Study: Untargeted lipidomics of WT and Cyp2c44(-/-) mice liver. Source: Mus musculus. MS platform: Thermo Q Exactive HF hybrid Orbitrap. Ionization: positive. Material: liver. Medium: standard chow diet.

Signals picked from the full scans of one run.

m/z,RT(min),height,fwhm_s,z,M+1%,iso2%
310.201,2.21,1.3e6,9,-,-,-
326.196,2.22,1.8e6,9,-,-,-
520.292,2.24,1.2e6,11,-,-,-
213.185,2.24,1.2e6,9,-,-,-
237.149,2.25,3.4e6,12,1,15,-
219.138,2.25,3.0e6,8,1,14,-
399.141,2.25,2.8e6,8,1,22,-
432.238,2.25,2.7e6,12,-,-,-
494.260,2.25,2.0e6,16,-,-,-
352.197,2.25,1.5e6,9,-,-,-
383.167,2.25,1.5e6,7,-,-,-
415.211,2.25,1.1e6,10,-,-,-
461.274,2.27,1.6e6,12,-,-,-
323.222,2.27,1.6e6,12,-,-,-
249.206,2.29,1.8e6,8,-,-,-
345.191,2.29,1.8e6,9,-,-,-
305.174,2.30,1.0e6,10,-,-,-
330.264,2.32,9.6e6,12,1,20,-
286.238,2.32,1.2e6,55,-,-,-
313.237,2.34,9.2e6,12,1,18,-
274.274,2.34,8.2e6,7,1,17,-
320.207,2.34,5.8e6,9,1,14,-
228.196,2.34,1.5e6,12,-,-,-
316.248,2.36,3.6e6,11,1,18,-
577.281,2.38,2.4e6,15,1,44,-
267.232,2.39,2.3e6,10,1,19,-
225.185,2.39,1.4e6,17,-,-,-
265.216,2.39,1.2e6,27,-,-,-
340.212,2.41,2.8e6,9,1,19,-
370.258,2.41,1.6e6,15,-,-,-
342.264,2.41,1.5e6,10,-,-,-
345.167,2.41,1.1e6,6,-,-,-
325.237,2.43,2.2e6,11,1,22,-
399.141,2.43,1.9e6,7,-,-,-
339.253,2.45,1.3e6,12,-,-,-
356.279,2.47,2.7e6,11,1,23,-
244.227,2.50,4.4e6,8,1,15,-
272.258,2.50,9.6e5,23,-,-,-
333.206,2.52,2.0e6,11,1,23,-
368.243,2.52,1.8e6,10,1,20,-
337.237,2.52,1.3e6,33,-,-,-
300.253,2.54,5.1e6,13,1,19,-
277.180,2.54,1.1e6,20,-,-,-
273.185,2.56,3.4e6,12,1,19,-
283.227,2.56,2.6e6,26,1,18,-
403.233,2.58,2.4e6,10,-,-,-
420.259,2.59,7.1e6,14,-,-,-
436.254,2.59,4.6e6,15,-,-,-
221.154,2.59,2.5e6,10,-,-,-
318.264,2.59,1.8e6,18,1,19,-
286.274,2.63,6.6e6,13,1,17,-
313.321,2.63,1.5e6,14,-,-,-
332.280,2.70,6.6e6,11,1,20,-
332.243,2.70,2.4e6,15,1,21,-
326.215,2.72,1.6e6,10,-,-,-
312.253,2.76,1.3e6,10,-,-,-
295.227,2.78,7.3e6,11,1,21,-
363.253,2.78,1.1e6,22,-,-,-
400.306,2.80,2.5e6,12,1,26,-
383.279,2.80,1.3e6,12,-,-,-
293.175,2.83,2.0e6,9,1,20,-
372.274,2.87,2.1e6,66,1,22,-
325.237,2.87,1.3e6,20,1,20,-
207.138,2.91,2.6e6,8,1,16,-
344.105,2.99,9.9e5,8,-,-,-
327.078,3.00,3.4e6,8,1,21,-
221.117,3.02,1.9e6,10,-,-,-
416.337,3.02,1.5e6,14,1,30,-
342.300,3.02,1.5e6,10,1,23,-
277.180,3.02,1.5e6,10,-,-,-
314.269,3.04,8.6e6,9,1,20,-
294.207,3.04,2.1e6,10,1,17,-
279.232,3.04,1.7e6,10,1,21,-
319.225,3.04,1.0e6,11,-,-,-
370.295,3.08,1.0e6,47,1,24,-
312.290,3.12,5.4e6,11,1,21,-
309.243,3.14,9.9e5,18,-,-,-
327.253,3.17,2.7e6,11,1,16,-
344.280,3.17,1.5e6,13,1,22,-
311.258,3.19,1.1e6,14,-,-,-
304.300,3.21,1.6e6,10,1,24,-
317.211,3.21,1.0e6,9,-,-,-
566.324,3.25,3.6e6,8,1,34,8
570.283,3.31,5.6e6,9,1,31,6
353.269,3.33,1.0e6,39,-,-,-
518.324,3.35,2.7e6,7,-,-,-
524.276,3.37,2.2e6,8,1,33,-
394.244,3.37,1.1e6,26,-,-,-
348.238,3.37,1.1e6,10,-,-,-
221.117,3.39,6.9e6,7,1,14,-
277.180,3.39,3.0e6,8,1,18,-
315.136,3.39,1.5e6,7,1,23,-
203.106,3.39,1.3e6,8,-,-,-
314.232,3.39,1.1e6,9,-,-,-
500.277,3.40,8.3e6,8,1,27,5
298.274,3.44,2.8e6,10,1,19,-
638.331,3.44,2.6e6,9,1,34,-
255.232,3.44,2.0e6,12,1,16,-
621.304,3.44,1.2e6,9,1,31,-
546.282,3.46,1.3e6,8,1,34,-
566.323,3.46,1.3e6,8,1,32,-
302.305,3.48,3.7e6,11,1,18,-
360.181,3.52,3.4e6,11,1,22,-
343.154,3.52,3.0e6,11,1,25,-
319.227,3.52,1.8e6,9,1,20,-
518.324,3.54,8.7e6,11,1,28,5
570.283,3.54,2.8e6,8,1,30,-
352.248,3.54,1.7e6,8,1,22,-
301.216,3.54,9.9e5,9,-,-,-
524.276,3.56,1.2e6,7,1,33,-
355.284,3.57,5.5e6,13,1,19,-
422.326,3.57,2.2e6,8,1,28,-
338.305,3.57,1.9e6,9,1,22,-
316.321,3.57,1.2e6,20,1,23,-
372.311,3.59,7.9e6,16,1,24,-
267.232,3.59,3.7e6,16,1,19,-
377.266,3.59,1.9e6,12,1,21,-
310.201,3.61,6.5e6,8,1,17,-
428.337,3.61,1.4e6,50,1,28,-
370.258,3.61,1.2e6,9,-,-,-
500.277,3.63,3.9e6,8,1,25,-
358.295,3.63,2.7e6,10,1,23,-
325.274,3.63,2.0e6,9,1,20,-
323.258,3.63,9.6e5,26,-,-,-
427.269,3.65,1.8e6,15,1,22,-
384.311,3.65,1.7e6,12,1,27,-
277.180,3.65,1.4e6,9,-,-,-
273.229,3.67,1.8e6,80,1,13,-
327.232,3.67,1.6e6,8,1,22,-
367.284,3.67,1.5e6,9,1,21,-
267.172,3.69,8.5e6,11,1,14,-
309.279,3.69,3.2e6,9,1,23,-
269.226,3.69,1.0e6,10,-,-,-
211.109,3.69,9.4e5,8,-,-,-
369.227,3.72,2.2e6,11,1,20,-
398.326,3.72,2.1e6,11,1,28,-
313.144,3.72,1.9e6,7,1,20,-
300.290,3.74,9.8e5,7,-,-,-
468.308,3.80,6.0e6,8,1,25,6
279.232,3.80,3.4e6,12,1,19,-
436.253,3.80,2.4e6,9,1,26,-
343.227,3.80,2.2e6,8,1,24,-
388.321,3.80,2.2e6,8,1,27,-
453.278,3.80,1.5e6,7,1,31,-
414.321,3.82,1.0e6,73,1,25,-
316.321,3.83,4.6e6,9,1,21,-
434.236,3.83,4.3e6,8,1,25,-
451.262,3.83,2.1e6,5,1,27,-
310.274,3.83,1.1e6,9,-,-,-
544.339,3.85,1.9e6,7,1,35,-
327.232,3.85,1.9e6,7,1,22,-
340.230,3.87,1.8e6,7,-,-,-
342.300,3.89,4.8e6,10,1,22,-
303.232,3.89,4.3e6,8,1,23,-
364.321,3.91,5.9e6,7,1,26,-
295.227,3.91,4.4e6,8,1,18,-
314.305,3.91,3.6e6,8,-,-,-
325.274,3.91,1.7e6,15,1,23,-
277.216,3.91,1.0e6,9,-,-,-
568.423,3.92,1.8e6,8,-,-,-
606.295,3.94,5.4e6,7,1,31,9
568.077,3.96,1.7e6,7,-,-,-
1157.652,3.96,1.2e6,5,1,84,-
568.105,3.98,1.1e6,7,-,-,-
412.252,4.00,9.7e5,7,1,34,-
388.251,4.03,3.7e6,6,1,22,-
405.278,4.03,3.4e6,6,1,28,-
203.223,4.03,2.5e6,15,-,-,-
299.258,4.03,1.4e6,6,-,-,-
205.086,4.03,1.1e6,5,-,-,-
360.310,4.05,4.2e6,8,1,25,-
285.221,4.05,1.9e6,8,1,21,-
416.337,4.05,1.6e6,17,1,35,-
378.248,4.05,1.4e6,6,1,22,-
361.222,4.05,9.8e5,6,-,-,-
548.273,4.07,2.9e6,8,1,32,-
526.071,4.07,1.2e6,8,-,-,-
399.250,4.07,9.6e5,5,-,-,-
472.342,4.09,5.5e6,7,1,31,7
385.273,4.09,5.4e6,7,1,26,-
1576.862,4.09,1.8e6,5,1,94,-
523.316,4.09,1.4e6,8,-,-,-
1019.610,4.11,1.6e6,4,1,54,-
374.290,4.11,1.6e6,13,1,26,-
354.300,4.11,1.4e6,6,1,27,-
295.227,4.12,4.3e6,7,1,14,-
554.323,4.12,1.7e6,6,1,46,-
526.218,4.12,9.7e5,5,-,-,-
1093.624,4.14,3.9e6,6,1,67,21
582.295,4.14,2.5e6,7,1,32,-
1037.657,4.14,1.3e6,6,1,73,-
566.322,4.16,6.3e6,8,1,32,-
590.321,4.18,5.6e6,6,1,36,-
1135.671,4.18,4.9e6,4,1,60,26
606.295,4.18,1.9e6,7,-,-,-
584.370,4.18,1.0e6,6,1,30,-
337.273,4.20,3.6e6,11,1,22,-
316.321,4.20,1.1e6,5,-,-,-
1063.672,4.22,7.0e6,4,1,61,24
542.320,4.23,9.4e6,8,1,27,-
